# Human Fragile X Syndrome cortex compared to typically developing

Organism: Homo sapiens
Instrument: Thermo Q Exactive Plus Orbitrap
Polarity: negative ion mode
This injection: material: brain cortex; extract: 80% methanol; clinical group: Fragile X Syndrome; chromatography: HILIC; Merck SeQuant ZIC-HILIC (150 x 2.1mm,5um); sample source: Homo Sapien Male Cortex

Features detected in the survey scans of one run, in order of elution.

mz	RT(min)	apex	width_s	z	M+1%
558.261	2.07	2.4e5	4	2	44
383.192	2.07	2.0e5	4	-	-
628.553	2.07	1.9e5	5	2	66
628.302	2.07	1.8e5	4	2	84
273.128	2.07	1.6e5	4	-	-
667.275	2.07	1.5e5	11	1	27
550.285	2.07	1.3e5	6	3	68
485.236	2.07	1.1e5	4	2	54
300.193	2.07	1.0e5	6	-	-
538.268	2.07	9.8e4	4	-	-
311.666	2.07	9.6e4	4	-	-
648.243	2.07	9.6e4	7	-	-
245.139	2.07	9.3e4	5	-	-
664.238	2.07	8.7e4	7	-	-
555.455	2.07	8.3e4	4	-	-
620.791	2.07	8.1e4	3	-	-
379.776	2.07	8.0e4	8	-	-
607.540	2.07	7.6e4	4	-	-
273.146	2.07	7.5e4	4	-	-
330.138	2.07	7.4e4	14	1	29
344.117	2.07	6.8e4	6	-	-
621.040	2.07	6.4e4	4	-	-
610.539	2.07	6.2e4	6	-	-
630.232	2.07	5.9e4	9	-	-
297.135	2.07	5.9e4	9	-	-
384.149	2.07	5.7e4	10	-	-
685.282	2.07	5.6e4	7	-	-
669.289	2.07	5.5e4	6	-	-
681.255	2.07	5.3e4	7	1	53
623.194	2.07	4.9e4	6	-	-
301.166	2.07	4.7e4	6	-	-
409.223	2.07	4.7e4	9	-	-
694.570	2.07	4.6e4	4	-	-
680.233	2.07	4.6e4	7	-	-
399.203	2.07	4.5e4	7	-	-
464.302	2.07	4.3e4	6	-	-
646.227	2.07	4.3e4	10	-	-
332.154	2.07	4.2e4	6	-	-
634.263	2.07	4.1e4	9	-	-
239.104	2.07	4.1e4	4	-	-
